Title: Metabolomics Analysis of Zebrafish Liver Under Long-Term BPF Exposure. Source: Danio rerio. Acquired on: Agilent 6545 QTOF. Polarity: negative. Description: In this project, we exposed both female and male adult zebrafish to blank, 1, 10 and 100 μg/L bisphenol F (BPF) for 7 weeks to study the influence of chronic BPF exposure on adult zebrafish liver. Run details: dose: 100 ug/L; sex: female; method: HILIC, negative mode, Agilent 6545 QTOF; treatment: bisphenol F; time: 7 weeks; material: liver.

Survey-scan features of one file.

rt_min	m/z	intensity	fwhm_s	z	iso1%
5.88	85.0	5.0e2	14	-	-
5.90	89.0	9.8e3	22	1	4
5.90	547.2	1.1e3	6	-	-
5.90	368.1	4.4e2	4	-	-
5.92	298.1	7.9e3	4	1	10
5.92	308.1	4.5e2	5	-	-
5.93	118.1	1.0e4	7	1	5
5.93	174.0	2.4e3	14	-	-
5.93	146.0	8.3e2	6	-	-
5.95	175.0	1.1e5	7	1	4
5.95	115.0	2.0e3	8	-	-
5.95	87.0	1.8e3	10	-	-
5.95	383.1	5.0e2	9	-	-
5.97	304.1	3.9e3	6	-	-
5.97	351.1	3.2e3	5	-	-
5.97	363.1	1.2e3	6	-	-
5.97	283.3	5.4e2	113	-	-
6.00	124.0	9.1e4	4	-	-
6.00	300.0	3.4e3	8	1	12
6.05	88.0	1.4e4	8	1	4
6.05	130.1	7.6e3	8	-	-
6.07	320.1	7.3e2	9	-	-
6.07	168.0	5.5e2	7	-	-
6.08	124.0	3.0e5	9	1	2
6.08	249.0	2.0e4	8	1	5
6.08	80.0	6.8e3	10	1	6
6.08	499.1	1.2e3	10	-	-
6.08	624.1	5.7e2	15	-	-
6.10	749.1	4.0e2	12	-	-
6.15	381.1	4.7e2	10	-	-
6.18	318.1	3.2e3	8	1	11
6.18	171.0	2.1e3	9	-	-
6.20	195.0	1.4e3	8	-	-
6.25	279.1	1.8e3	9	-	-
6.27	271.0	5.6e2	4	-	-
6.27	263.1	4.1e2	7	-	-
6.28	298.0	1.5e3	9	-	-
6.28	97.0	4.1e2	36	-	-
6.31	195.1	5.2e3	9	1	7
6.31	173.0	1.6e3	7	-	-
6.31	808.1	1.3e3	7	1	27
6.31	403.6	1.0e3	8	-	-
6.31	116.9	5.9e2	22	-	-
6.35	309.1	4.3e2	5	-	-
6.36	154.1	1.0e4	17	1	6
6.36	319.0	7.7e2	14	-	-
6.38	300.1	1.1e3	11	-	-
6.41	313.1	1.7e3	8	-	-
6.41	128.0	5.8e2	8	-	-
6.41	481.2	4.3e2	5	-	-
6.43	145.1	6.3e4	8	1	4
6.43	291.1	3.1e3	8	-	-
6.43	127.1	1.8e3	9	-	-
6.48	205.0	5.4e2	10	-	-
6.50	277.1	6.6e2	6	-	-
6.51	131.0	8.0e3	6	1	6
6.51	113.0	6.9e2	6	-	-
6.51	114.0	5.0e2	5	-	-
6.55	487.2	9.7e2	6	-	-
6.55	87.0	5.5e2	9	-	-
6.56	191.0	2.3e3	13	-	-
6.56	147.0	1.8e3	24	-	-
6.56	194.9	9.1e2	8	-	-
6.56	209.0	8.7e2	11	-	-
6.56	473.2	7.7e2	4	-	-
6.56	83.0	5.2e2	42	-	-
6.58	161.0	2.4e3	11	-	-
6.58	664.1	2.3e3	8	1	26
6.58	129.0	1.1e3	10	-	-
6.60	688.2	9.6e2	5	-	-
6.60	175.0	8.4e2	6	-	-
6.61	453.1	9.5e2	5	-	-
6.61	458.1	8.0e2	4	-	-
6.61	104.0	6.5e2	17	-	-
6.61	266.9	4.2e2	4	-	-
6.63	346.1	1.5e4	8	1	10
6.63	111.0	4.1e3	8	-	-
6.63	79.0	2.7e3	8	-	-
6.63	189.0	6.1e2	6	-	-
6.65	173.0	6.6e2	13	-	-
6.66	653.1	1.6e3	6	-	-
6.66	418.1	1.3e3	6	-	-
6.70	306.1	8.0e4	8	1	8
6.70	613.2	1.8e3	7	1	25
6.70	272.1	4.7e2	8	-	-
6.71	635.1	5.4e2	6	-	-
6.75	188.1	4.6e2	8	-	-
6.76	146.0	3.9e4	9	1	4
6.76	293.1	6.7e2	8	-	-
6.76	969.2	4.5e2	4	-	-
6.78	102.1	1.8e3	9	-	-
6.78	540.1	1.6e3	9	1	20
6.78	128.0	9.4e2	10	-	-
6.78	809.2	4.2e2	4	-	-
6.80	662.1	6.8e3	8	1	20
6.81	488.2	3.1e3	10	1	17
6.81	225.1	7.6e2	9	-	-
6.81	179.1	6.7e2	23	-	-
6.83	382.6	4.2e2	7	-	-
6.85	131.1	2.2e3	8	-	-
6.85	214.1	2.0e3	8	-	-
6.85	341.1	8.7e2	11	-	-
6.85	321.1	5.6e2	5	-	-
6.86	174.1	4.1e3	6	1	8
6.86	516.2	5.3e2	4	-	-
6.88	474.1	2.0e3	5	-	-
6.88	145.0	4.7e2	7	-	-
6.90	194.9	4.3e2	5	-	-
6.91	174.0	4.6e3	6	-	-
6.91	307.1	6.0e2	5	-	-
6.96	132.0	3.3e4	10	1	4
6.96	88.0	1.8e3	10	-	-
6.98	115.0	5.5e2	34	-	-
6.99	182.1	3.7e3	8	-	-
6.99	228.1	1.5e3	9	-	-
6.99	123.0	1.4e3	8	-	-
6.99	167.0	8.0e2	10	-	-
7.01	244.1	1.4e4	8	1	6
7.01	97.0	1.3e4	9	-	-
7.01	79.0	2.5e3	9	-	-
7.01	96.0	1.4e3	8	-	-
7.01	103.0	7.1e2	11	-	-
7.01	548.2	6.2e2	7	-	-
7.01	118.1	5.7e2	9	-	-
7.01	280.0	4.3e2	7	-	-
7.03	168.0	6.2e2	11	-	-
7.03	124.0	4.7e2	9	-	-
7.04	117.0	3.0e3	4	-	-
7.08	154.1	1.5e3	11	-	-
7.08	168.0	1.0e3	11	-	-
7.11	209.0	4.5e2	5	-	-
7.13	171.0	6.6e3	7	-	-
7.13	179.1	7.8e2	15	-	-
7.13	193.0	5.9e2	12	-	-
7.16	134.0	6.0e2	8	-	-
7.18	147.0	3.3e3	9	-	-
7.18	323.0	2.9e3	8	-	-
7.18	229.0	8.2e2	7	-	-
7.18	83.0	5.2e2	17	-	-
7.19	558.1	2.1e3	8	1	17
7.21	173.0	5.8e2	10	-	-
7.21	166.1	4.1e2	32	-	-
7.23	145.0	8.6e3	7	1	5
7.23	101.0	1.8e3	8	-	-
7.29	487.1	6.8e2	9	-	-
7.33	606.1	2.2e4	7	1	13
7.36	210.0	1.9e3	7	-	-
7.38	347.0	1.1e4	7	1	9
7.41	426.0	6.7e3	9	1	11
7.43	503.2	3.8e3	20	1	21
7.43	341.1	2.3e3	18	-	-
7.43	161.0	1.5e3	18	-	-
7.43	443.1	4.1e2	16	-	-
7.44	613.1	7.0e2	8	-	-
7.44	425.1	4.1e2	15	-	-
7.46	399.0	4.3e2	4	-	-
7.48	601.1	6.4e2	7	-	-
7.53	140.0	8.6e2	11	-	-
7.54	97.0	8.1e3	17	-	-
7.54	79.0	2.4e3	14	-	-
7.54	194.9	1.5e3	12	-	-
7.54	196.9	6.1e2	12	-	-
7.56	292.9	9.3e2	9	-	-
7.58	71.0	7.2e2	14	-	-
7.59	133.0	8.7e4	12	1	3
7.59	115.0	4.1e3	14	-	-
7.61	231.0	8.0e2	10	-	-
7.61	89.0	7.6e2	14	-	-
7.62	207.0	2.1e3	10	-	-
7.62	91.0	1.8e3	42	-	-
7.62	196.0	4.7e2	6	-	-
7.64	153.0	1.5e3	10	-	-
7.66	84.0	4.5e3	517	-	-
7.66	259.0	1.9e3	15	-	-
7.67	357.0	7.3e2	10	-	-
7.79	221.1	1.8e3	9	-	-
7.81	289.0	1.2e3	9	-	-
7.84	565.1	2.1e4	7	1	11
7.91	665.2	2.2e3	17	1	24
7.94	403.0	6.7e2	11	-	-
7.96	169.0	2.3e4	9	1	4
7.96	362.1	9.3e2	9	-	-
7.97	151.0	4.5e2	7	-	-
7.99	149.0	5.0e2	13	-	-
8.02	185.0	1.2e3	8	-	-
8.02	163.0	5.4e2	31	-	-
8.06	506.0	4.7e3	16	1	13
8.07	259.0	5.0e3	9	1	9
8.07	519.1	6.0e2	5	-	-
8.09	357.0	3.8e3	8	1	7
8.11	91.0	1.7e3	10	-	-
8.14	139.0	1.3e3	9	-	-
8.17	91.0	1.6e3	7	-	-
8.19	173.0	9.9e2	8	-	-
8.21	351.1	6.4e2	7	-	-
8.24	80.0	8.3e2	13	-	-
8.25	97.0	3.2e4	15	-	-
8.25	194.9	2.1e4	9	-	-
8.25	196.9	1.8e3	9	-	-
8.25	174.9	1.6e3	16	-	-
8.25	99.0	9.6e2	15	-	-
8.29	283.0	6.1e2	18	-	-
8.30	264.9	2.9e3	7	-	-
8.30	744.1	1.1e3	9	-	-
8.30	176.9	5.1e2	5	-	-
8.32	167.0	2.6e3	9	-	-
8.32	79.0	1.2e3	10	-	-
8.32	371.5	1.2e3	9	-	-
8.32	252.9	6.7e2	17	-	-
8.32	588.1	4.9e2	8	-	-
8.34	89.0	2.2e3	21	-	-
8.35	245.0	4.6e2	8	-	-
8.37	270.9	9.9e2	9	-	-
8.40	91.0	1.6e3	18	-	-
8.42	194.9	1.1e3	29	-	-
8.42	116.9	8.5e2	31	-	-
8.44	83.0	6.1e2	26	-	-
8.49	189.0	2.4e3	10	-	-
8.50	115.1	4.3e2	98	-	-
8.54	442.0	5.4e2	10	-	-
8.57	91.0	1.8e3	7	-	-
8.57	305.1	7.7e2	8	1	34
8.59	611.1	2.8e3	8	1	24
8.59	483.0	4.2e2	12	-	-
8.67	77.0	4.9e2	34	-	-
8.69	173.0	1.1e3	24	-	-
8.85	91.0	1.7e3	12	-	-
8.87	145.0	1.2e3	15	-	-
8.88	167.0	4.6e2	25	-	-
8.90	101.0	4.7e3	12	-	-
8.97	182.9	1.5e3	5	-	-
9.00	579.0	1.3e3	10	-	-
9.02	117.0	3.4e4	10	-	-
9.02	236.9	1.9e3	7	-	-
9.02	119.0	1.8e3	10	-	-
9.02	156.9	4.7e2	11	-	-
9.03	161.0	1.1e4	10	-	-
9.03	73.0	1.0e4	11	-	-
9.03	198.9	4.0e3	8	-	-
9.03	154.9	3.2e3	8	-	-
9.03	298.9	7.3e2	6	-	-
9.03	200.9	6.9e2	8	-	-
9.03	162.9	6.4e2	11	-	-
9.03	336.8	4.6e2	5	-	-
9.05	75.0	7.8e2	11	-	-
9.05	238.9	4.8e2	6	-	-
9.07	220.9	1.9e3	9	-	-
9.08	145.0	1.9e3	6	-	-
9.10	138.9	3.8e3	12	-	-
9.10	182.9	3.3e3	12	-	-
9.10	260.9	4.2e2	10	-	-
9.12	204.9	1.8e3	9	-	-
9.15	101.0	1.5e4	12	-	-
9.15	145.0	2.7e3	11	-	-
9.15	167.0	1.9e3	10	-	-
9.15	188.9	7.5e2	8	-	-
9.15	85.0	6.0e2	10	-	-
9.17	123.0	3.4e3	10	-	-
9.23	91.0	1.7e3	17	-	-
9.33	145.1	7.2e2	10	-	-
9.35	91.0	1.6e3	10	-	-
9.40	173.1	1.1e3	11	-	-
9.47	320.1	8.5e2	8	-	-
9.55	194.9	5.7e2	112	-	-
9.95	96.0	4.6e2	96	-	-
10.13	173.0	1.6e3	95	-	-
10.43	77.0	4.6e2	188	-	-
10.46	104.0	1.0e3	257	-	-
11.27	133.0	5.0e2	214	-	-
12.07	191.0	1.3e3	213	-	-
13.88	175.0	5.5e3	273	-	-
13.97	97.0	9.6e2	102	-	-
14.12	156.9	8.9e2	202	-	-
16.01	337.9	3.7e3	5	-	-
16.01	560.9	2.0e3	5	-	-
16.01	173.0	1.8e3	9	-	-
16.01	105.9	7.4e2	13	-	-
16.03	249.0	5.8e4	5	-	-
16.08	119.0	3.8e4	13	1	4
16.08	967.0	1.0e3	8	-	-
16.63	119.0	1.4e4	9	-	-
16.92	119.0	1.3e4	9	-	-
17.05	119.0	1.3e4	7	-	-
17.18	119.0	1.3e4	7	-	-
17.25	119.0	1.3e4	16	-	-
17.52	119.0	1.2e4	7	-	-
17.65	119.0	1.3e4	5	-	-
18.18	119.0	1.3e4	23	-	-
18.20	103.0	4.3e2	197	-	-
18.53	119.0	1.3e4	24	-	-
19.02	119.0	1.3e4	13	-	-
19.20	119.0	1.3e4	8	-	-
19.48	119.0	1.3e4	14	-	-
19.70	119.0	1.3e4	28	-	-
20.15	119.0	1.3e4	5	-	-
20.30	491.0	4.1e2	38	-	-
20.44	119.0	1.3e4	20	-	-
20.57	119.0	1.3e4	12	-	-
20.84	119.0	1.3e4	14	-	-
21.04	119.0	1.3e4	7	-	-
21.12	119.0	1.3e4	12	-	-
21.45	119.0	1.3e4	10	-	-
21.64	119.0	1.2e4	6	-	-
21.82	119.0	1.3e4	11	-	-
21.97	119.0	1.3e4	11	-	-
22.22	119.0	1.2e4	4	-	-
22.42	119.0	1.3e4	18	-	-
22.62	119.0	1.3e4	10	-	-
22.84	119.0	1.2e4	8	-	-
22.97	119.0	1.2e4	5	-	-
23.04	119.0	1.3e4	10	-	-
23.17	103.0	4.8e2	151	-	-
23.20	119.0	1.2e4	4	-	-
23.31	119.0	1.2e4	8	-	-
23.62	119.0	1.3e4	16	-	-
23.67	119.0	1.2e4	5	-	-
23.79	119.0	1.2e4	5	-	-
23.86	119.0	1.3e4	4	-	-
